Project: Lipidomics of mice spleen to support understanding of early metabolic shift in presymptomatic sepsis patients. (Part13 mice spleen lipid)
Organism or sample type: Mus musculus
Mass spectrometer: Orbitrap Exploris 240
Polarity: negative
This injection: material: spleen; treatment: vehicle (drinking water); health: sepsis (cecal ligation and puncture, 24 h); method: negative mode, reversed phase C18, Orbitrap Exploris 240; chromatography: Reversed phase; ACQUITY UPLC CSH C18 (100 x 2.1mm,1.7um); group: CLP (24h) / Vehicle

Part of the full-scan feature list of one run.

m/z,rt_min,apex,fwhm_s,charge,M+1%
584.526,10.74,2.7e5,10,1,49
1140.080,10.74,2.7e5,28,-,-
1147.090,10.74,2.2e5,15,1,102
1138.064,10.77,3.6e5,9,1,76
1136.064,10.77,2.4e5,9,1,88
352.854,10.80,1.7e5,3,-,-
766.587,10.88,2.2e5,13,-,-
818.591,10.88,1.8e5,20,1,55
988.046,10.89,3.2e5,9,-,-
990.044,10.89,1.8e5,9,1,52
832.567,10.90,2.0e5,13,1,45
866.627,10.91,2.2e5,13,1,53
977.152,10.93,3.1e5,10,1,90
996.077,10.93,2.6e5,9,1,88
986.048,10.93,2.5e5,9,1,82
989.046,10.93,2.2e5,9,-,-
743.139,10.94,6.6e5,11,1,68
891.176,10.94,2.6e5,9,1,89
802.126,10.94,1.6e5,9,1,72
801.126,10.95,1.9e5,11,-,-
810.527,10.96,5.0e5,12,1,48
940.484,10.96,1.9e5,11,1,53
872.497,10.97,3.2e5,11,1,53
1131.132,10.98,3.0e5,11,1,113
856.606,10.99,7.6e5,12,1,54
953.121,11.00,6.3e5,12,1,88
256.955,11.01,5.4e5,142,-,-
493.242,11.01,3.7e5,30,1,33
229.874,11.01,2.0e5,111,-,-
504.135,11.01,1.8e5,28,1,30
210.950,11.03,6.5e5,126,-,-
818.531,11.03,4.3e5,12,1,55
1085.129,11.03,1.7e5,14,1,100
1071.167,11.04,9.6e5,10,1,99
221.025,11.04,4.2e5,40,-,-
948.488,11.04,1.8e5,12,1,54
346.018,11.04,1.8e5,28,-,-
299.002,11.05,2.9e5,46,-,-
880.501,11.05,2.8e5,12,1,53
1061.138,11.05,1.6e5,23,1,105
904.503,11.06,1.9e5,13,1,56
512.166,11.06,1.6e5,24,1,33
1090.158,11.07,2.3e5,25,1,70
1063.136,11.07,2.3e5,23,1,64
842.529,11.08,3.1e5,11,1,46
1088.159,11.08,2.6e5,25,-,-
1162.054,11.09,1.7e5,9,1,62
261.892,11.12,2.6e5,111,-,-
1139.154,11.14,4.0e5,25,1,100
1089.160,11.14,2.7e5,25,-,-
263.889,11.14,1.9e5,116,-,-
983.205,11.14,1.7e5,12,1,91
858.581,11.16,3.1e5,14,1,52
1142.154,11.17,2.3e5,24,-,-
920.554,11.17,1.8e5,15,1,46
664.308,11.19,1.6e5,11,-,-
1187.135,11.20,2.0e5,13,1,110
1208.059,11.20,2.0e5,13,1,69
1198.030,11.21,3.8e5,11,1,82
1196.031,11.21,2.5e5,11,1,92
1206.060,11.21,1.7e5,23,1,93
882.622,11.28,1.8e5,19,1,49
1071.169,11.32,3.8e5,13,-,-
776.557,11.37,8.7e5,30,1,48
1073.167,11.37,3.7e5,12,-,-
949.157,11.42,3.0e5,11,1,76
977.152,11.43,1.3e6,11,1,81
861.183,11.43,2.7e5,11,1,79
249.978,11.45,7.5e5,3,-,-
978.018,11.45,7.2e5,9,1,68
1006.105,11.45,6.2e5,6,1,70
976.019,11.45,4.6e5,9,1,75
239.949,11.45,4.4e5,3,-,-
225.897,11.45,3.9e5,3,-,-
1010.127,11.45,3.6e5,9,1,96
1002.100,11.45,2.4e5,9,1,66
352.853,11.45,2.2e5,3,-,-
231.932,11.45,1.7e5,3,-,-
1020.156,11.45,1.7e5,6,1,82
815.178,11.48,2.1e5,11,1,77
951.157,11.49,2.0e5,13,-,-
816.612,11.50,1.7e5,18,-,-
752.559,11.56,6.1e5,12,-,-
840.612,11.56,3.9e5,15,-,-
753.563,11.59,2.8e5,13,-,-
841.615,11.60,2.0e5,15,1,32
1140.155,11.71,2.0e5,27,-,-
700.528,11.74,1.2e6,13,1,43
792.554,11.77,5.9e5,13,1,53
768.554,11.80,1.2e6,12,-,-
778.574,11.80,3.4e5,16,1,55
1198.029,11.81,2.8e5,11,1,73
205.840,11.82,5.9e5,107,-,-
207.837,11.82,5.7e5,110,-,-
215.868,11.82,5.1e5,107,-,-
217.866,11.82,3.3e5,105,-,-
229.920,11.82,3.0e5,105,-,-
209.834,11.82,1.9e5,105,-,-
231.917,11.82,1.8e5,110,-,-
769.558,11.83,5.7e5,12,1,27
1196.031,11.84,1.8e5,12,1,100
1028.159,11.86,7.2e5,20,1,61
1141.152,11.88,1.8e5,27,1,74
1071.168,11.90,1.6e5,23,1,96
257.819,11.91,2.3e5,112,-,-
1139.154,11.91,2.1e5,29,-,-
1117.211,11.92,2.0e5,11,-,-
1230.205,11.92,1.8e5,12,-,-
883.625,11.93,2.9e5,13,-,-
1073.166,11.93,1.7e5,11,1,60
1116.213,11.96,2.4e5,11,-,-
1115.212,11.96,2.1e5,10,-,-
1231.201,11.96,2.0e5,11,1,84
1229.204,11.96,1.9e5,12,-,-
818.531,11.97,7.6e5,13,1,46
880.501,11.97,4.5e5,13,1,49
948.488,11.98,2.8e5,13,1,49
502.138,11.98,2.8e5,58,-,-
492.109,11.98,2.5e5,23,-,-
219.845,11.99,8.3e5,143,-,-
221.842,11.99,5.3e5,145,-,-
882.622,11.99,5.0e5,14,-,-
1058.224,11.99,2.5e5,12,-,-
255.822,11.99,2.2e5,108,-,-
494.106,11.99,2.2e5,35,1,23
886.518,12.00,2.4e5,13,1,48
1057.223,12.00,2.2e5,14,-,-
1059.223,12.02,2.3e5,10,1,64
803.628,12.05,8.2e5,13,1,50
968.192,12.08,4.0e5,17,-,-
875.145,12.08,2.1e5,18,-,-
816.612,12.08,1.9e5,15,1,48
726.544,12.10,2.8e5,22,1,55
829.643,12.10,2.5e5,12,-,-
776.559,12.11,1.1e6,12,1,53
1100.089,12.11,6.1e5,11,1,99
1127.169,12.11,5.7e5,12,1,103
1001.171,12.11,5.6e5,11,1,82
1136.065,12.11,3.7e5,12,-,-
702.544,12.11,2.2e5,14,1,37
876.145,12.11,2.1e5,15,1,83
1079.188,12.12,1.0e6,12,1,88
965.195,12.12,7.5e5,16,1,96
1028.192,12.12,7.4e5,7,1,85
1102.088,12.12,7.3e5,11,1,71
893.155,12.12,5.7e5,11,1,78
1111.121,12.12,2.2e5,13,1,87
1091.062,12.13,2.9e5,11,-,-
969.188,12.13,2.3e5,20,1,52
953.121,12.13,2.1e5,40,1,94
1138.063,12.14,5.1e5,12,1,83
1137.066,12.14,3.6e5,11,-,-
1092.059,12.15,4.2e5,10,1,80
1090.060,12.15,2.6e5,11,-,-
1110.120,12.15,2.4e5,12,-,-
780.554,12.15,2.3e5,12,1,48
1128.039,12.15,1.7e5,11,1,93
874.578,12.19,2.1e5,13,1,50
341.049,12.20,2.7e5,148,-,-
1200.027,12.22,1.8e5,13,1,55
1198.028,12.23,2.6e5,13,-,-
1029.157,12.25,5.2e5,9,-,-
1196.029,12.25,1.7e5,12,1,101
1199.029,12.29,2.1e5,14,-,-
1231.201,12.31,2.6e5,13,1,79
1229.204,12.32,2.0e5,13,1,93
1242.075,12.32,1.6e5,10,1,85
1252.104,12.33,1.8e5,11,1,68
1115.212,12.33,1.8e5,11,1,98
303.939,12.35,2.2e5,86,-,-
219.892,12.35,1.8e5,104,-,-
726.544,12.54,5.9e5,12,1,43
900.594,12.54,1.7e5,28,-,-
752.559,12.55,9.5e5,12,1,54
1034.097,12.55,6.9e5,15,1,90
1028.158,12.55,6.6e5,10,-,-
923.646,12.55,3.0e5,14,1,60
1030.158,12.55,1.9e5,9,1,54
963.270,12.55,1.7e5,9,1,84
985.616,12.55,1.7e5,12,1,67
1097.106,12.55,1.6e5,11,1,63
1036.096,12.56,1.1e6,16,1,75
1007.235,12.56,3.1e5,12,1,75
1104.137,12.56,2.1e5,10,1,84
249.978,12.57,1.1e6,3,-,-
235.926,12.57,8.0e5,3,-,-
239.949,12.57,5.4e5,3,-,-
352.853,12.57,5.4e5,3,-,-
1078.236,12.57,3.8e5,3,1,68
1170.082,12.57,3.7e5,3,1,94
1161.054,12.57,3.6e5,10,1,102
1070.205,12.57,3.6e5,6,1,44
1160.053,12.57,3.0e5,14,-,-
231.932,12.57,2.9e5,3,-,-
205.988,12.57,2.0e5,3,-,-
313.968,12.57,1.8e5,18,-,-
241.946,12.57,1.8e5,3,-,-
1123.143,12.57,1.6e5,4,-,-
1042.135,12.57,1.6e5,13,-,-
833.610,12.58,8.5e5,29,1,31
1029.156,12.58,3.3e5,10,-,-
1142.141,12.58,2.7e5,15,1,86
1061.140,12.58,1.7e5,9,1,95
1025.161,12.59,1.1e6,11,1,100
1009.234,12.59,2.5e5,12,1,65
1140.155,12.59,2.5e5,13,-,-
1063.134,12.60,2.2e5,10,-,-
1096.107,12.60,1.9e5,12,-,-
829.643,12.60,1.9e5,15,1,46
1141.144,12.61,3.4e5,14,-,-
1139.153,12.64,2.7e5,13,-,-
1052.172,12.65,2.3e5,13,1,97
1062.066,12.68,3.0e5,9,1,74
1061.068,12.68,2.0e5,9,-,-
1072.095,12.69,1.8e5,9,1,61
778.574,12.70,2.1e5,14,1,58
1060.065,12.70,1.8e5,10,-,-
1051.174,12.71,2.2e5,10,-,-
1090.060,12.77,1.1e6,12,1,100
1085.167,12.77,4.7e5,10,-,-
1024.178,12.77,3.0e5,13,-,-
1008.164,12.77,2.0e5,10,1,43
1005.168,12.78,1.0e6,12,1,52
1032.188,12.78,3.9e5,10,1,49
1096.053,12.79,3.5e5,12,1,52
896.154,12.79,3.1e5,13,-,-
1086.166,12.80,2.2e5,10,-,-
1028.192,12.81,1.3e6,12,-,-
304.914,12.81,8.2e5,161,-,-
862.557,12.83,3.5e5,12,1,54
207.837,12.84,5.0e5,25,-,-
924.528,12.85,1.9e5,12,-,-
611.545,12.93,2.4e5,12,-,-
610.541,12.97,5.9e5,12,-,-
600.513,12.99,2.2e5,12,1,45
908.638,13.01,1.9e5,12,1,60
1127.171,13.03,2.0e5,18,-,-
1056.092,13.04,3.2e5,7,-,-
1098.096,13.04,1.7e5,7,1,100
1091.060,13.05,1.5e6,6,-,-
1110.117,13.05,1.2e6,7,1,87
1090.060,13.06,1.4e6,7,-,-
1024.178,13.06,2.4e5,7,-,-
1136.067,13.06,2.3e5,7,1,70
1128.035,13.06,1.9e5,7,1,81
1162.052,13.07,7.1e5,6,1,61
803.105,13.07,7.0e5,7,-,-
1152.020,13.07,6.8e5,6,1,88
1088.153,13.07,5.3e5,5,1,80
1160.052,13.07,5.2e5,6,1,93
1055.091,13.07,3.6e5,7,-,-
1057.092,13.07,3.5e5,7,1,89
728.559,13.07,3.2e5,6,1,53
1037.195,13.07,3.2e5,5,1,71
882.622,13.07,2.0e5,12,-,-
1053.166,13.07,1.7e5,3,-,-
1150.020,13.08,4.5e5,5,1,113
1144.141,13.08,4.0e5,6,1,42
1066.135,13.08,2.6e5,8,1,73
718.539,13.08,2.0e5,6,1,52
1128.172,13.08,1.8e5,16,1,93
1092.151,13.08,1.6e5,6,1,57
858.622,13.09,4.1e5,16,-,-
1252.104,13.11,3.1e5,6,1,74
1250.104,13.11,2.3e5,5,1,102
325.184,13.12,5.0e5,26,1,28
1180.204,13.12,3.4e5,5,1,63
750.543,13.12,3.4e5,3,-,-
492.109,13.12,2.2e5,3,-,-
1148.094,13.12,1.9e5,8,-,-
494.106,13.12,1.9e5,8,-,-
1242.075,13.12,1.8e5,6,1,79
1232.197,13.13,4.0e5,6,1,76
928.080,13.13,3.2e5,3,-,-
926.081,13.13,2.8e5,3,1,75
930.076,13.13,1.8e5,3,-,-
1351.133,13.13,1.8e5,4,-,-
917.186,13.14,3.3e5,3,1,77
310.931,13.14,2.3e5,125,-,-
939.108,13.14,2.1e5,4,1,62
1156.187,13.14,1.7e5,5,1,105
1294.161,13.14,1.6e5,8,-,-
1147.094,13.15,2.2e5,8,-,-
1178.124,13.16,1.5e6,8,1,107
1200.188,13.16,1.1e6,8,-,-
776.559,13.16,8.4e5,5,-,-
683.172,13.16,5.3e5,3,-,-
1236.144,13.16,5.2e5,5,1,100
1219.104,13.16,4.4e5,6,-,-
953.122,13.18,1.1e6,5,1,85
1238.143,13.18,7.7e5,6,1,64
803.196,13.18,6.7e5,3,1,82
227.492,13.18,6.0e5,5,-,-
440.889,13.18,5.2e5,5,-,-
884.637,13.18,5.0e5,5,-,-
1144.151,13.18,4.8e5,10,-,-
1145.095,13.18,4.2e5,4,-,-
1133.247,13.18,3.8e5,4,-,-
203.074,13.19,1.4e6,5,-,-
800.625,13.19,1.1e6,3,1,42
1199.189,13.19,1.0e6,8,-,-
1216.102,13.19,8.0e5,5,1,63
981.116,13.19,7.7e5,5,1,95
877.211,13.19,7.0e5,4,1,81
1134.252,13.19,6.0e5,3,-,-
201.071,13.19,5.5e5,5,-,-
1235.143,13.19,5.5e5,9,-,-
957.118,13.19,4.4e5,6,-,-
275.322,13.19,3.1e5,3,-,-
935.111,13.20,1.2e6,4,1,77
1164.215,13.20,5.9e5,4,-,-
921.150,13.20,5.5e5,4,-,-
1124.269,13.20,4.5e5,5,-,-
1211.261,13.20,3.9e5,5,-,-
288.937,13.20,3.4e5,8,-,-
378.918,13.20,3.3e5,19,-,-
1213.255,13.21,5.8e5,6,-,-
859.625,13.21,3.8e5,8,-,-
1063.137,13.22,1.5e6,4,1,48
1198.188,13.22,1.2e6,8,-,-
1085.216,13.22,1.0e6,4,-,-
812.542,13.22,9.8e5,4,1,49
1087.217,13.22,8.6e5,5,-,-
1062.139,13.22,8.0e5,8,-,-
636.557,13.22,6.5e5,3,-,-
752.558,13.22,6.4e5,5,-,-
956.121,13.22,5.0e5,3,-,-
880.527,13.22,5.0e5,3,-,-
1033.180,13.22,4.1e5,5,-,-
874.513,13.22,3.1e5,4,-,-
942.500,13.22,2.8e5,3,-,-
1201.186,13.23,4.7e5,8,1,100
1039.207,13.23,3.4e5,7,-,-
993.203,13.25,3.3e5,3,-,-
1185.734,13.25,3.3e5,4,1,70
992.204,13.25,2.6e5,3,-,-
1002.103,13.25,2.5e5,2,-,-
1010.128,13.25,2.3e5,5,-,-
1012.135,13.25,2.2e5,4,-,-
662.572,13.26,7.2e5,3,1,37
1381.858,13.26,6.1e5,4,1,68
1194.157,13.26,3.9e5,6,-,-
996.079,13.26,2.6e5,4,1,84
778.575,13.27,1.5e6,5,1,57
843.661,13.27,5.6e5,3,1,57
764.559,13.27,4.1e5,5,1,49
1201.115,13.27,3.2e5,4,-,-
493.242,13.27,2.8e5,12,1,36
898.152,13.27,2.2e5,5,-,-
1160.164,13.27,1.8e5,14,-,-
1289.170,13.28,8.0e5,13,1,115
817.644,13.28,6.5e5,4,1,46
1240.168,13.28,4.8e5,11,-,-
339.199,13.28,2.6e5,5,-,-
1355.840,13.28,2.3e5,4,-,-
846.562,13.28,2.3e5,4,-,-
911.649,13.28,1.6e5,3,-,-
372.901,13.28,1.6e5,8,-,-
794.570,13.29,6.7e5,4,1,46
820.584,13.29,6.1e5,4,1,48
1222.186,13.29,5.6e5,12,1,112
1221.186,13.29,4.4e5,8,-,-
1057.225,13.29,2.8e5,4,1,96
885.634,13.29,1.6e5,3,-,-
1077.183,13.29,1.6e5,5,1,75
857.674,13.30,7.4e5,5,1,57
1213.155,13.30,5.6e5,26,1,89
949.163,13.30,5.1e5,8,-,-
1216.154,13.30,1.8e5,4,-,-
1031.189,13.31,1.1e6,6,1,62
770.570,13.31,8.4e5,7,1,44
842.628,13.31,7.2e5,5,-,-
950.165,13.31,5.9e5,5,1,93
1084.184,13.31,4.6e5,6,-,-
1024.178,13.31,3.5e5,4,-,-
1041.200,13.31,3.5e5,11,1,77
1040.210,13.31,2.8e5,6,-,-
1296.163,13.31,1.9e5,4,-,-
1291.170,13.32,9.6e5,15,1,75
920.643,13.32,4.8e5,4,1,54
869.646,13.32,3.6e5,4,-,-
844.625,13.32,3.2e5,4,1,42
1101.187,13.32,2.0e5,8,-,-
1146.097,13.32,1.9e5,8,1,82
1212.158,13.33,4.6e5,10,-,-
1133.230,13.33,1.7e5,5,1,100
805.594,13.33,1.7e5,4,-,-
206.973,13.34,1.1e6,22,-,-
210.950,13.34,2.1e5,10,-,-
221.843,13.34,1.9e5,12,-,-
256.955,13.34,1.8e5,8,-,-
299.002,13.34,1.8e5,12,-,-
502.138,13.34,1.7e5,10,-,-
205.840,13.34,1.6e5,8,-,-
688.588,13.35,6.6e5,4,1,40
1239.166,13.35,3.5e5,12,-,-
221.025,13.35,3.3e5,19,-,-
1097.206,13.35,2.6e5,5,-,-
219.845,13.35,2.5e5,10,-,-
678.560,13.35,2.4e5,3,-,-
